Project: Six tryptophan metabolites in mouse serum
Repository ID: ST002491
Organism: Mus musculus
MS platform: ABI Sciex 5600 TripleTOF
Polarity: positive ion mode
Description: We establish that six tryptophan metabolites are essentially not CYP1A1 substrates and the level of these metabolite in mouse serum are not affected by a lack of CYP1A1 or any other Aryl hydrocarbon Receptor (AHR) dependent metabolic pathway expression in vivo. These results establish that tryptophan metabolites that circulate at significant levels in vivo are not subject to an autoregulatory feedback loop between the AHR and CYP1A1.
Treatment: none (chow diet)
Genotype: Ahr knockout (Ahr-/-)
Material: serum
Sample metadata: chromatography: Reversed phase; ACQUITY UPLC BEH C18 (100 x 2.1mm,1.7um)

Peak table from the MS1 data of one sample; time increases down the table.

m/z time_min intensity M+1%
971.9225 10.15 1.9e3 185
233.1148 10.15 1.8e3 -
359.2577 10.19 5.8e3 -
930.3685 10.19 4.9e3 -
930.5714 10.19 2.7e3 -
845.7895 10.19 2.6e3 -
246.2427 10.23 1.9e3 -
295.1516 10.32 1.7e3 18
266.1727 10.36 2.3e3 -
226.1794 10.36 2.0e3 -
970.1423 10.40 9.3e3 236
970.0304 10.40 5.8e3 -
988.4841 10.40 2.5e3 -
972.8068 10.40 2.5e3 -
988.5934 10.40 2.0e3 -
988.8199 10.40 2.0e3 -
988.7117 10.40 1.8e3 -
970.3647 10.45 2.4e4 -
970.6987 10.45 1.8e4 -
970.2537 10.45 1.3e4 166
311.1460 10.45 4.7e3 -
873.5326 10.45 3.0e3 -
873.6318 10.45 2.9e3 -
873.4314 10.45 2.7e3 -
873.7288 10.45 2.4e3 -
873.3302 10.45 2.2e3 67
972.6941 10.45 1.9e3 119
976.2468 10.45 1.8e3 -
973.1411 10.45 1.7e3 -
976.3584 10.45 1.7e3 -
969.9214 10.45 1.7e3 -
948.3556 10.49 4.1e3 -
319.1597 10.53 1.9e3 -
968.5875 10.58 1.0e4 -
968.4758 10.58 9.5e3 93
968.3652 10.58 6.1e3 166
968.9222 10.58 5.7e3 -
383.1681 10.58 4.0e3 -
427.1944 10.58 3.4e3 17
968.1401 10.58 2.9e3 -
